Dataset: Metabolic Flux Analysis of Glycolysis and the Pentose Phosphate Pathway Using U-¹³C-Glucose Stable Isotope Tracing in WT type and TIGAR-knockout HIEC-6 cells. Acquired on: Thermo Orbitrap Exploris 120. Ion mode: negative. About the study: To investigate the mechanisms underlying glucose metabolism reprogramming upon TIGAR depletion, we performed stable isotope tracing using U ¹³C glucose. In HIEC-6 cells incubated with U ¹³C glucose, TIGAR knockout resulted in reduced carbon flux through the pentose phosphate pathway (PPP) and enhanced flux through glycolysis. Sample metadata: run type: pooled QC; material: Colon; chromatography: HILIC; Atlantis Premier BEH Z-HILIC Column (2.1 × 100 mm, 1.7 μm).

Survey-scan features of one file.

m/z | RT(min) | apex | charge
117.9287 | 3.28 | 6.2e5 | 1
356.0285 | 3.28 | 5.9e5 | -
421.0783 | 3.28 | 5.9e5 | 1
218.0224 | 3.28 | 3.5e5 | 1
316.8901 | 3.28 | 3.1e5 | 1
298.0022 | 3.28 | 3.0e5 | -
481.0538 | 3.28 | 2.9e5 | 1
656.0519 | 3.28 | 2.5e5 | -
114.9341 | 3.28 | 2.4e5 | -
236.0018 | 3.28 | 2.3e5 | -
655.0519 | 3.28 | 2.3e5 | -
476.0162 | 3.28 | 2.3e5 | 1
1017.1993 | 3.28 | 2.2e5 | 1
358.0239 | 3.28 | 2.1e5 | 1
136.0768 | 3.28 | 2.0e5 | -
236.9531 | 3.28 | 1.9e5 | -
459.1086 | 3.28 | 1.9e5 | -
819.1615 | 3.28 | 1.8e5 | -
817.1632 | 3.28 | 1.7e5 | -
818.1623 | 3.28 | 1.7e5 | -
534.9974 | 3.28 | 1.6e5 | -
72.0091 | 3.28 | 1.6e5 | -
281.0182 | 3.28 | 1.6e5 | -
873.0996 | 3.28 | 1.5e5 | -
874.0998 | 3.28 | 1.5e5 | -
674.0633 | 3.28 | 1.4e5 | -
473.9653 | 3.28 | 1.4e5 | 1
837.1233 | 3.28 | 1.3e5 | 1
636.0892 | 3.28 | 1.3e5 | -
602.1491 | 3.28 | 1.2e5 | -
357.0261 | 3.29 | 9.0e5 | -
296.0074 | 3.29 | 7.8e5 | -
100.9336 | 3.29 | 6.9e5 | -
93.0346 | 3.29 | 6.6e5 | 1
202.0485 | 3.29 | 6.5e5 | 1
405.1043 | 3.29 | 5.2e5 | 1
453.0370 | 3.29 | 4.7e5 | -
195.9058 | 3.29 | 4.5e5 | 1
620.1158 | 3.29 | 3.5e5 | -
802.1892 | 3.29 | 3.4e5 | 1
637.0882 | 3.29 | 3.1e5 | 1
657.0904 | 3.29 | 3.0e5 | 1
801.1902 | 3.29 | 3.0e5 | -
238.9127 | 3.29 | 2.9e5 | -
115.9207 | 3.29 | 2.7e5 | 1
312.9315 | 3.29 | 2.6e5 | -
500.0620 | 3.29 | 2.4e5 | 1
218.9911 | 3.29 | 2.3e5 | -
643.0959 | 3.29 | 2.0e5 | 1
656.0904 | 3.29 | 1.9e5 | -
176.8952 | 3.29 | 1.9e5 | -
586.1797 | 3.29 | 1.8e5 | 1
533.9995 | 3.29 | 1.8e5 | -
580.1611 | 3.29 | 1.7e5 | -
491.9904 | 3.29 | 1.6e5 | -
215.9970 | 3.29 | 1.5e5 | -
182.0708 | 3.29 | 1.5e5 | -
315.0157 | 3.29 | 1.5e5 | -
564.1836 | 3.29 | 1.4e5 | -
441.0810 | 3.29 | 1.4e5 | -
118.9269 | 3.29 | 1.3e5 | -
535.9959 | 3.29 | 1.2e5 | -
439.0421 | 3.29 | 1.2e5 | -
499.0634 | 3.29 | 1.2e5 | -
824.1697 | 3.29 | 1.2e5 | -
262.0697 | 3.29 | 6.9e5 | 1
315.9303 | 3.29 | 3.5e5 | 1
102.0196 | 3.29 | 2.7e5 | -
657.0495 | 3.29 | 1.8e5 | -
74.0247 | 3.29 | 1.7e5 | -
311.9381 | 3.29 | 1.5e5 | -
146.0459 | 3.30 | 4.0e5 | -
332.9819 | 3.30 | 2.0e5 | -
165.0192 | 3.30 | 2.0e5 | -
112.0516 | 3.30 | 1.7e5 | -
472.9673 | 3.30 | 1.5e5 | -
231.0234 | 3.30 | 1.3e5 | -
516.0345 | 3.30 | 1.3e5 | 1
121.0295 | 3.31 | 3.6e5 | -
379.0080 | 3.31 | 3.4e5 | 1
378.0104 | 3.31 | 2.3e5 | -
176.0564 | 3.31 | 1.6e5 | -
93.0206 | 3.32 | 8.1e5 | -
306.9934 | 3.32 | 4.5e5 | 1
285.0454 | 3.32 | 4.1e5 | -
207.0681 | 3.32 | 2.9e5 | -
160.0377 | 3.32 | 2.4e5 | -
145.0268 | 3.32 | 2.3e5 | -
161.0217 | 3.32 | 2.1e5 | -
284.0511 | 3.32 | 2.1e5 | -
96.0203 | 3.32 | 2.1e5 | -
80.0016 | 3.32 | 1.7e5 | -
118.0159 | 3.32 | 1.7e5 | -
133.0268 | 3.32 | 1.7e5 | -
144.0315 | 3.32 | 1.7e5 | -
146.0346 | 3.32 | 1.6e5 | -
117.0208 | 3.32 | 1.5e5 | -
394.9822 | 3.32 | 1.5e5 | -
119.0237 | 3.32 | 1.4e5 | -
267.0349 | 3.32 | 1.3e5 | -
305.9969 | 3.32 | 1.2e5 | -
114.9493 | 3.32 | 2.3e5 | -
370.1402 | 3.33 | 4.6e5 | -
280.9970 | 3.33 | 4.3e5 | 1
238.9688 | 3.33 | 2.2e5 | -
80.9168 | 3.33 | 1.8e5 | -
101.0244 | 3.33 | 1.6e5 | -
85.0043 | 3.34 | 3.8e5 | -
298.0112 | 3.34 | 1.8e5 | -
297.0134 | 3.34 | 1.5e5 | -
218.9583 | 3.35 | 2.5e5 | -
317.9766 | 3.35 | 1.3e5 | -
78.9188 | 3.35 | 1.3e5 | -
116.9724 | 3.36 | 2.0e5 | -
278.9814 | 3.36 | 4.5e5 | -
211.9291 | 3.36 | 3.7e5 | -
146.8634 | 3.37 | 3.6e5 | -
177.9031 | 3.37 | 2.5e5 | -
210.9312 | 3.37 | 2.0e5 | -
187.8847 | 3.37 | 2.0e5 | -
176.8259 | 3.37 | 1.5e5 | -
216.8537 | 3.38 | 1.0e6 | -
153.8685 | 3.38 | 9.2e5 | -
146.8667 | 3.38 | 8.9e5 | -
198.9542 | 3.38 | 8.8e5 | -
144.8697 | 3.38 | 8.3e5 | -
302.0517 | 3.38 | 8.0e5 | -
258.1094 | 3.38 | 7.4e5 | -
96.9696 | 3.38 | 5.1e5 | -
138.8901 | 3.38 | 4.2e5 | -
369.1208 | 3.38 | 2.9e5 | -
96.9221 | 3.38 | 2.4e5 | -
128.8715 | 3.38 | 2.0e5 | -
156.9446 | 3.38 | 1.3e5 | -
156.9123 | 3.38 | 1.3e5 | -
192.0336 | 3.38 | 1.0e6 | -
84.9906 | 3.38 | 5.5e5 | -
160.0377 | 3.38 | 4.5e5 | -
96.0203 | 3.38 | 4.4e5 | -
161.0217 | 3.38 | 3.9e5 | -
146.0346 | 3.38 | 3.9e5 | -
108.0316 | 3.38 | 2.6e5 | -
119.0237 | 3.38 | 2.5e5 | -
837.3412 | 3.38 | 2.4e5 | -
227.0740 | 3.38 | 1.5e5 | -
145.0268 | 3.39 | 5.0e5 | -
121.0156 | 3.39 | 2.4e5 | -
695.3319 | 3.39 | 2.3e5 | -
109.0156 | 3.39 | 1.8e5 | -
946.0095 | 3.40 | 1.6e5 | -
223.0499 | 3.42 | 4.8e5 | -
368.1085 | 3.42 | 2.5e5 | -
840.0028 | 3.42 | 2.3e5 | 1
731.0017 | 3.43 | 1.4e5 | -
195.9761 | 3.43 | 3.3e5 | -
872.6750 | 3.43 | 1.9e5 | -
693.3355 | 3.43 | 1.7e5 | -
462.9891 | 3.43 | 1.7e5 | -
783.6696 | 3.43 | 1.4e5 | -
193.9790 | 3.44 | 2.4e5 | -
944.0124 | 3.44 | 2.1e5 | -
167.8299 | 3.44 | 1.2e5 | -
125.9463 | 3.44 | 1.2e5 | -
874.6726 | 3.44 | 1.2e5 | -
218.1033 | 3.45 | 1.7e5 | -
216.0818 | 3.45 | 1.5e5 | -
227.0739 | 3.45 | 1.5e5 | -
288.9791 | 3.45 | 1.5e5 | -
839.5048 | 3.45 | 1.2e5 | -
258.1095 | 3.45 | 7.7e5 | -
112.0153 | 3.45 | 3.2e5 | -
133.0268 | 3.45 | 3.0e5 | -
112.9993 | 3.45 | 2.8e5 | -
979.3473 | 3.45 | 2.1e5 | -
108.0316 | 3.45 | 2.1e5 | -
129.0557 | 3.45 | 1.8e5 | -
129.0324 | 3.46 | 5.7e5 | -
84.9906 | 3.46 | 5.3e5 | -
838.0053 | 3.46 | 4.7e5 | -
96.0203 | 3.46 | 4.6e5 | -
161.0218 | 3.46 | 4.3e5 | -
146.0346 | 3.46 | 4.0e5 | -
836.0096 | 3.46 | 3.8e5 | -
140.9759 | 3.46 | 3.4e5 | -
119.0237 | 3.46 | 3.1e5 | -
318.9797 | 3.46 | 2.2e5 | -
695.9980 | 3.46 | 2.2e5 | -
147.0186 | 3.46 | 1.9e5 | -
87.0451 | 3.46 | 1.5e5 | -
201.8020 | 3.46 | 1.5e5 | -
117.0191 | 3.47 | 8.1e5 | -
145.0268 | 3.47 | 5.0e5 | -
694.6669 | 3.47 | 2.8e5 | -
70.9461 | 3.47 | 2.8e5 | -
118.0160 | 3.47 | 3.4e5 | -
101.9242 | 3.47 | 1.9e5 | -
112.9856 | 3.48 | 1.0e6 | -
136.8630 | 3.48 | 5.3e5 | -
84.0454 | 3.48 | 3.8e5 | -
121.0155 | 3.48 | 3.2e5 | -
